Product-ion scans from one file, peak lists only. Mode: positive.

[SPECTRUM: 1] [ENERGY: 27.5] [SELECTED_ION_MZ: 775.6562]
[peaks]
58.0661:7
60.0817:2
144.1019:8
162.1130:3
236.1493:100
480.3680:7
498.3786:58
$$$$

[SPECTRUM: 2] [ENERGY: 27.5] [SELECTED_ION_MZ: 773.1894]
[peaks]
58.9958:3
72.0816:5
86.0066:44
88.1128:5
131.0493:3
132.0115:100
163.0394:4
165.0549:5
167.0704:2
179.0697:9
180.0783:30
181.0498:8
187.0390:28
191.0706:24
200.1282:2
217.1550:5
235.0752:2
263.0712:2
286.0749:2
308.0680:5
310.0752:7
323.0916:4
341.1021:52
351.0866:17
472.1061:15
521.1655:2
531.1497:6
593.1231:6
652.1641:2
773.1877:2
$$$$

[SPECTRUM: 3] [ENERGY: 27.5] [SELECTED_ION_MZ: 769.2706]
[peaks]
137.0596:3
165.0545:3
181.0497:12
197.0812:3
213.0913:3
226.0641:3
241.0861:43
257.0810:3
260.0826:2
261.0901:4
267.0866:4
268.0721:3
269.0810:23
270.0889:2
278.0948:8
285.0760:12
286.0837:29
288.0785:3
297.0740:3
298.0834:3
299.0538:4
300.0996:13
301.1066:17
306.0891:12
314.0788:3
315.0870:3
320.1048:8
321.1112:17
329.1018:100
335.0912:3
349.1060:23
351.1223:3
381.1336:4
409.1276:35
441.1544:22
501.1753:31
$$$$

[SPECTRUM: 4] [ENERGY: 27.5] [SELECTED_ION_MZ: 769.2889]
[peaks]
70.0658:2
104.0732:2
113.0214:2
167.0699:2
185.0417:10
189.0528:11
215.0683:5
216.0761:7
217.0837:19
219.0630:3
234.0864:34
235.0945:3
365.1215:2
379.1364:83
395.1309:10
409.1493:2
445.0912:2
549.1470:2
607.2388:7
769.2885:100
$$$$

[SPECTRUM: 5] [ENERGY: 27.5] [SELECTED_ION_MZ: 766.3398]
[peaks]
84.0563:56
208.1447:5
226.1550:100
$$$$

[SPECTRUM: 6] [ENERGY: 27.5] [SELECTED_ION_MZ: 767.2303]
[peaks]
122.8655:2
143.0190:55
145.0348:3
155.0188:10
161.0296:39
167.0192:11
173.0300:9
185.0295:39
191.0427:2
203.0401:33
227.0400:39
245.0506:93
263.0603:19
305.0713:4
314.8876:2
365.0922:3
383.1037:16
425.1137:100
485.1372:7
707.2075:13
$$$$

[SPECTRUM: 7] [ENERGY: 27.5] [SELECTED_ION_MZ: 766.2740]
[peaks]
93.0341:4
106.0422:4
121.0651:10
125.0601:2
149.0598:21
153.0910:4
155.0705:4
163.0392:3
167.0703:100
177.0548:16
179.0704:6
181.0856:9
183.0656:11
191.0709:3
193.0863:4
209.0808:23
211.0966:22
223.0424:11
225.0756:42
312.0899:3
330.1017:3
435.1652:4
$$$$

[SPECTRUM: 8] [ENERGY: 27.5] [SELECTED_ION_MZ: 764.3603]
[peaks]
84.0564:50
208.1444:5
226.1550:100
$$$$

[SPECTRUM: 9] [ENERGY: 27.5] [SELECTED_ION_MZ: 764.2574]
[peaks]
93.0344:5
106.0419:5
121.0653:10
125.0598:4
131.0491:6
137.0598:7
149.0599:20
151.0392:9
153.0908:5
163.0751:4
167.0704:100
177.0547:11
181.0500:4
181.0857:8
191.0704:19
209.0809:40
223.0418:6
223.0607:11
387.1436:13
433.1511:10
$$$$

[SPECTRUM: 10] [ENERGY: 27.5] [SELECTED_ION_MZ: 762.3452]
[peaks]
84.0564:50
208.1445:5
226.1551:100
$$$$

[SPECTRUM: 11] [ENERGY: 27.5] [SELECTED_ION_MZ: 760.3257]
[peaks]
84.0563:9
254.1135:100
507.2201:5
$$$$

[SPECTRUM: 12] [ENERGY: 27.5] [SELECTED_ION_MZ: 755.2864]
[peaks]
72.0816:37
89.1079:31
115.0868:2
145.0287:3
163.0389:100
234.1123:11
251.1388:72
413.1915:6
$$$$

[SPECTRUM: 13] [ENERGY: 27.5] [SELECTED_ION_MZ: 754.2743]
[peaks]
84.0562:2
122.0603:5
154.0324:8
156.0479:7
162.0551:13
168.0479:9
180.0479:4
182.0638:2
195.0589:11
208.0793:3
222.0762:2
224.0706:4
226.1549:4
241.0645:18
241.0970:9
255.1127:24
257.1283:5
275.0851:4
283.1078:14
287.0845:6
289.1010:4
301.1202:21
312.1377:3
315.0793:4
315.1353:20
317.0952:5
333.0909:4
359.1076:6
376.1331:5
422.1382:100
575.2159:12
583.1855:5
593.2267:3
$$$$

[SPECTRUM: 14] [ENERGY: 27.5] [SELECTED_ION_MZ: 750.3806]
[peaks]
84.0564:53
208.1447:5
226.1551:100
$$$$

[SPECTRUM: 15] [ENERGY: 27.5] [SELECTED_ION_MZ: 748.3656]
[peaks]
84.0563:52
208.1445:4
226.1550:100
$$$$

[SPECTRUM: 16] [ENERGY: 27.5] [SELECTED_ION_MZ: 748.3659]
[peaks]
84.0564:52
208.1446:4
226.1551:100
$$$$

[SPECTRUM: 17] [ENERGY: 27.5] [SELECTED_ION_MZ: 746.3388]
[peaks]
140.0344:100
584.2861:27
746.3365:8
$$$$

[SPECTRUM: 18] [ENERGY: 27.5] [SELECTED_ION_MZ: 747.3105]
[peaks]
160.0758:38
170.0969:3
186.0915:100
187.0993:23
217.1327:4
218.1411:8
747.3129:38
$$$$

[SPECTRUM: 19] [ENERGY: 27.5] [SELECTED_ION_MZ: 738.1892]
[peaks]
70.0659:2
76.0224:12
88.0224:8
91.0549:4
116.0167:4
116.0533:19
119.0496:9
144.0112:2
149.0601:7
151.0751:5
162.0220:11
177.0553:2
179.0487:7
181.0865:4
191.0708:3
209.0809:10
217.0857:5
223.0419:7
251.0910:6
280.0458:12
296.0410:92
308.0911:25
322.0579:5
324.0362:20
325.0444:4
326.0517:6
369.1133:5
371.1498:5
458.0942:72
486.0890:17
498.1519:3
516.1140:11
678.1701:2
738.1880:100
$$$$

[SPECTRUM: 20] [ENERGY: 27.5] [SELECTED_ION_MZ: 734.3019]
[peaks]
133.0288:4
137.0597:3
161.0600:3
167.0700:5
181.0501:4
229.0865:4
230.0948:4
231.1020:7
241.0854:14
248.0831:8
261.0914:8
278.0943:9
288.0781:3
289.0843:4
305.0807:4
306.0883:19
307.0973:12
308.1053:5
320.1047:4
321.1126:30
322.1208:4
323.0912:3
329.1001:14
334.0844:13
335.0915:9
345.0973:8
349.1073:34
350.1165:6
351.0871:7
366.1083:21
367.1166:8
381.1335:100
399.1436:21
441.1541:65
459.1647:30
501.1757:5
$$$$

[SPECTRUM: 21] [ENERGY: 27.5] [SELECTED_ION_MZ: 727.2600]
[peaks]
167.0701:3
170.0965:9
181.0496:12
199.1237:3
202.1461:3
226.0615:3
241.0859:65
257.0807:3
261.0914:5
268.0730:4
269.0811:20
270.0888:7
271.0600:8
278.0947:4
285.0756:14
286.0835:34
288.0786:3
289.0855:3
290.0965:3
300.0985:14
301.1068:22
306.0894:13
314.0793:11
315.0862:3
320.1051:8
321.1114:17
329.1019:100
335.0904:4
349.1077:26
350.1133:3
351.1263:3
381.1335:11
409.1276:33
441.1539:21
501.1754:43
727.2561:7
$$$$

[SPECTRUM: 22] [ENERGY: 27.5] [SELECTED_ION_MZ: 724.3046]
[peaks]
72.0816:9
89.1080:10
132.0447:4
163.0390:41
234.1123:9
251.1388:22
259.1200:4
284.1140:5
302.1249:7
327.1198:7
345.1306:100
474.1734:58
$$$$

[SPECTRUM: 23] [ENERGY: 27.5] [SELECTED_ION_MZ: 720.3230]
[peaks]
137.0598:100
151.0751:3
153.0549:2
163.0751:5
170.0722:5
183.0803:5
201.0907:6
202.0985:4
203.1070:4
209.0804:5
215.1074:5
227.1066:2
233.1167:21
245.1170:27
251.1283:7
253.0854:2
285.1125:2
327.1243:4
351.1593:2
359.1523:7
369.1711:7
381.1689:6
399.1803:60
505.2236:8
$$$$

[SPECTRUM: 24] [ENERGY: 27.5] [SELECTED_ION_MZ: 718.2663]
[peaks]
84.0563:28
194.0812:4
208.1083:3
236.1029:2
254.1134:100
$$$$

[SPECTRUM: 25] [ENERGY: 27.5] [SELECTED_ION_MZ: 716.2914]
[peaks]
62.9841:10
79.9913:10
96.8754:9
124.8551:9
172.8130:9
209.0831:12
222.2720:10
251.0908:42
265.0860:17
291.1013:21
307.0996:11
309.1107:10
319.0957:17
321.1146:10
337.1072:78
351.1220:59
369.1337:100
$$$$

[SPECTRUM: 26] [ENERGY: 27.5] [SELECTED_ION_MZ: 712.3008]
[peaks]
148.0757:18
156.0655:4
184.0604:24
285.1233:18
315.1338:4
331.1288:100
332.1373:2
712.3008:26
$$$$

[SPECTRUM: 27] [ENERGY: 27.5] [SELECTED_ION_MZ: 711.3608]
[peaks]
70.0659:7
72.0816:14
100.0763:2
112.1128:4
123.0443:18
163.0391:6
165.0550:18
167.0702:6
170.0971:4
176.0705:4
181.0865:5
191.0707:4
192.0653:13
220.0975:4
222.1127:100
293.1865:4
310.1080:7
312.1245:3
342.1334:11
711.3594:86
$$$$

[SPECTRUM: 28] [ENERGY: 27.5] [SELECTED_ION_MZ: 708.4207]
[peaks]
77.0060:22
89.0602:30
95.0165:100
147.0470:77
161.0634:71
239.0950:60
243.8671:16
250.0342:16
385.2202:19
428.1164:17
438.0568:18
494.7775:18
511.2928:79
619.8669:17
642.3701:16
659.7928:18
708.4187:77
$$$$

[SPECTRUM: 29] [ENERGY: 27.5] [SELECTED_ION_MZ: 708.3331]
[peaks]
72.0815:12
89.1078:8
145.0285:15
177.0546:100
248.1278:5
265.1546:53
$$$$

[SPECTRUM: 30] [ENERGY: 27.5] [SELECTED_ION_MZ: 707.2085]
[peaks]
143.0190:36
145.0346:4
155.0190:9
161.0295:17
164.0230:2
167.0187:7
173.0296:26
182.0346:8
185.0295:25
194.0346:5
197.0296:5
203.0383:12
215.0401:4
227.0401:30
245.0505:100
263.0613:18
275.0619:3
305.0718:16
365.1011:35
383.1031:24
425.1142:63
455.1261:7
485.1353:8
536.1512:6
707.2068:6
$$$$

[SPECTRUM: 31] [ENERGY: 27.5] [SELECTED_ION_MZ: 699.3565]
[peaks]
302.9377:2
347.0949:3
537.3046:34
699.3563:100
$$$$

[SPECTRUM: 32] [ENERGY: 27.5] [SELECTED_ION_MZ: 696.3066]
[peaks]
168.0656:3
255.1130:5
297.1234:6
315.1338:100
696.3078:13
$$$$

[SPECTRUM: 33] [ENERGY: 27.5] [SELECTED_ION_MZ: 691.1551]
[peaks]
56.9658:11
98.9759:34
110.9757:24
116.9863:10
124.9911:10
128.9862:25
140.9861:4
143.0018:28
146.9962:7
152.9860:8
158.9968:6
161.0124:13
170.9966:12
177.0077:6
189.0074:5
201.0071:13
203.0018:13
219.0176:100
221.0123:30
230.9972:7
237.0282:81
239.0232:8
245.0120:11
249.0071:23
257.0121:23
263.0224:18
271.0280:15
275.0226:39
287.0226:9
289.0383:13
365.0540:58
383.0652:70
485.0997:4
511.0919:7
527.1081:7
691.1543:85
$$$$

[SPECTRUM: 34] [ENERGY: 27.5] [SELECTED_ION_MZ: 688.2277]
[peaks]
91.0550:3
106.0417:3
121.0653:5
131.0493:4
144.0809:3
149.0599:22
161.0597:79
163.0390:3
163.0753:3
167.0703:28
175.0755:11
177.0544:9
179.0704:4
180.0784:4
181.0856:5
191.0704:13
192.0779:6
195.0643:5
203.0703:100
209.0811:13
221.0809:36
223.0423:8
233.0808:20
283.0963:4
284.0801:3
297.1123:3
315.1223:7
325.1074:4
327.1231:4
355.1170:5
357.1329:16
369.1325:7
375.1439:30
387.1427:15
405.1553:7
526.1769:5
$$$$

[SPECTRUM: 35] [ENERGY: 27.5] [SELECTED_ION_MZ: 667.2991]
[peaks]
95.0859:2
164.1069:2
170.0963:2
176.1070:6
194.1181:6
204.1022:2
206.1168:5
210.1132:8
261.0877:6
275.0665:12
276.0743:15
277.0820:7
289.0821:24
290.0909:6
291.0976:100
345.1073:2
406.1760:16
428.1815:21
468.1743:3
500.2028:9
635.2706:3
637.2870:44
649.2918:13
667.2960:33
$$$$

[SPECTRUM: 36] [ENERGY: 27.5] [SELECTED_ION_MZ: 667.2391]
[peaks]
181.0490:14
241.0860:8
246.0687:5
247.0757:5
260.0836:5
261.0909:9
274.0628:7
277.0860:5
278.0939:8
288.0784:12
289.0860:8
290.0924:6
291.0648:6
291.1010:7
305.0812:7
306.0898:9
307.0957:12
316.0724:6
317.0809:9
319.0971:8
320.1049:8
321.1127:11
323.0901:9
329.1023:7
334.0829:10
335.0923:11
338.1144:7
348.0988:5
349.1072:25
350.1151:8
351.0856:5
366.1103:6
367.1175:5
381.1335:48
399.1426:6
441.1545:100
$$$$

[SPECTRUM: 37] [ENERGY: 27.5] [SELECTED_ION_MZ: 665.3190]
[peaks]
160.0757:30
186.0914:100
187.0992:50
217.1340:4
218.1413:63
665.3177:68
$$$$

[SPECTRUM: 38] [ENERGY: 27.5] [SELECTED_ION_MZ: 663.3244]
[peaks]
72.0816:12
85.0291:4
89.1080:9
145.0284:3
145.0497:2
163.0390:100
234.1123:5
251.1388:19
413.1917:39
$$$$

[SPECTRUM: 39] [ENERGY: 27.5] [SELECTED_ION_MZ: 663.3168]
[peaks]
58.0660:22
59.0738:21
59.9085:3
60.0817:36
63.0612:4
99.0657:4
119.0729:7
120.0810:31
131.0493:27
136.0755:4
140.1518:4
146.0602:17
663.3162:100
$$$$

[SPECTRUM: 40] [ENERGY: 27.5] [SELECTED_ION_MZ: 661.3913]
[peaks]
58.0661:2
85.0893:2
114.1281:100
661.3926:13
$$$$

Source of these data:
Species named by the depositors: Selaginella moellendorffii
MS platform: Q Exactive
Project: Reference metabolome of Selaginella moellendorffii, several tissues, redundant spectra removed
